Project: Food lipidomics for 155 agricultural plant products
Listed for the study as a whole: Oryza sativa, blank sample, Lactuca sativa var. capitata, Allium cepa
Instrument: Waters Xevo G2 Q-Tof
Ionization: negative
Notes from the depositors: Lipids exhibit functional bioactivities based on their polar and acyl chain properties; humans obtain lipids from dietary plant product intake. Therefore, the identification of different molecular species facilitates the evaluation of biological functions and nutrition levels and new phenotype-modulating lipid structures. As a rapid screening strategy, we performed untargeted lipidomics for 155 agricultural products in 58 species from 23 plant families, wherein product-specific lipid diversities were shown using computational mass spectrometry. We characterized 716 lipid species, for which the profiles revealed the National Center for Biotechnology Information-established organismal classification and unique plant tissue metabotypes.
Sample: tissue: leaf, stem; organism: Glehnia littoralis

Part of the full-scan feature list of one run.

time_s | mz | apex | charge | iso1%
404 | 696.474 | 5.0e2 | - | -
404 | 697.484 | 4.8e2 | - | -
404 | 144.884 | 4.7e2 | - | -
404 | 850.609 | 8.1e2 | - | -
404 | 1469.931 | 3.5e2 | - | -
404 | 856.613 | 2.3e2 | - | -
404 | 531.410 | 2.0e2 | - | -
405 | 1468.942 | 5.2e2 | - | -
405 | 763.611 | 4.6e2 | - | -
405 | 851.608 | 2.8e2 | - | -
405 | 1009.802 | 2.1e2 | - | -
405 | 693.452 | 2.1e2 | - | -
405 | 144.879 | 4.4e2 | - | -
405 | 764.609 | 3.7e2 | - | -
405 | 1449.975 | 2.3e2 | - | -
405 | 162.840 | 3.0e2 | - | -
405 | 106.042 | 2.0e2 | - | -
406 | 121.041 | 3.1e2 | - | -
406 | 451.451 | 5.4e2 | - | -
406 | 322.720 | 4.3e2 | - | -
406 | 937.522 | 2.3e2 | - | -
406 | 928.718 | 2.0e2 | - | -
407 | 191.022 | 2.7e2 | - | -
407 | 320.718 | 4.9e2 | - | -
407 | 1006.808 | 2.6e2 | - | -
407 | 722.482 | 1.8e2 | - | -
407 | 299.203 | 7.5e2 | - | -
407 | 832.676 | 4.8e2 | - | -
407 | 1467.920 | 2.8e2 | - | -
407 | 101.934 | 2.5e2 | - | -
408 | 199.806 | 4.3e2 | - | -
408 | 673.479 | 4.0e2 | - | -
408 | 257.817 | 3.0e2 | - | -
408 | 672.475 | 4.5e2 | - | -
408 | 148.051 | 2.5e2 | - | -
408 | 1033.795 | 5.0e2 | - | -
408 | 1053.803 | 2.6e2 | - | -
408 | 142.880 | 2.4e2 | - | -
408 | 1025.782 | 2.3e2 | - | -
409 | 699.497 | 3.2e2 | - | -
